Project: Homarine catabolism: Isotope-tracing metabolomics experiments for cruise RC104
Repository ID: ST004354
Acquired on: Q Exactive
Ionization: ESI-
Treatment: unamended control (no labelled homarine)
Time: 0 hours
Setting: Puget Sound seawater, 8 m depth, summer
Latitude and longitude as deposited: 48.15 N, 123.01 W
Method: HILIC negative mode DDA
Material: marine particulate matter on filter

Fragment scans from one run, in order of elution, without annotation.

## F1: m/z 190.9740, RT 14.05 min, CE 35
74.993 (1), 90.970 (2), 132.983 (2), 150.958 (2), 164.939 (6), 172.964 (1), 190.974 (100)

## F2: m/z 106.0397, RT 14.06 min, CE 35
59.995 (1), 64.018 (11), 65.013 (13), 79.029 (1), 102.922 (1), 106.040 (100)

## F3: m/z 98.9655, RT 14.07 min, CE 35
58.921 (100)

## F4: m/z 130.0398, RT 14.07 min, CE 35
54.027 (4), 65.013 (28), 77.949 (4), 82.986 (4), 89.013 (16), 130.040 (100)

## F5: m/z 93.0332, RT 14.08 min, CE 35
64.046 (1), 65.013 (4), 65.038 (2), 65.997 (3), 66.017 (1), 73.010 (7), 74.990 (1), 90.970 (4), 93.033 (100)

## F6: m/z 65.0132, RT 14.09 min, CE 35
64.005 (2), 64.969 (2), 65.013 (100)

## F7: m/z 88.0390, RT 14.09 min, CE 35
62.051 (11), 79.911 (11), 88.039 (100)

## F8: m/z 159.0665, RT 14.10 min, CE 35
61.987 (6), 65.013 (53), 65.997 (6), 74.993 (88), 75.993 (8), 76.990 (24), 77.013 (6), 78.918 (100), 83.021 (4), 84.089 (4), 88.080 (4), 89.013 (8), 90.970 (13), 91.029 (11), 92.966 (5), 93.053 (22), 97.065 (7), 102.929 (4), 104.039 (5), 105.045 (5), 106.040 (89), 115.075 (8), 116.024 (5), 118.040 (24), 119.048 (17), 132.020 (4), 132.056 (45), 132.983 (23), 135.982 (15), 136.978 (6), 140.965 (6), 159.067 (80)

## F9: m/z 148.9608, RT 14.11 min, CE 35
74.993 (59), 148.961 (100)

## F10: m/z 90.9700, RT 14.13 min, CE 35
50.002 (2), 61.966 (1), 74.990 (10), 77.065 (1), 84.986 (1), 90.970 (100)

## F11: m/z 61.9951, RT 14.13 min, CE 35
60.992 (1), 61.987 (100), 61.995 (26)

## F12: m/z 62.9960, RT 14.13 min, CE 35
60.992 (1), 62.996 (100)
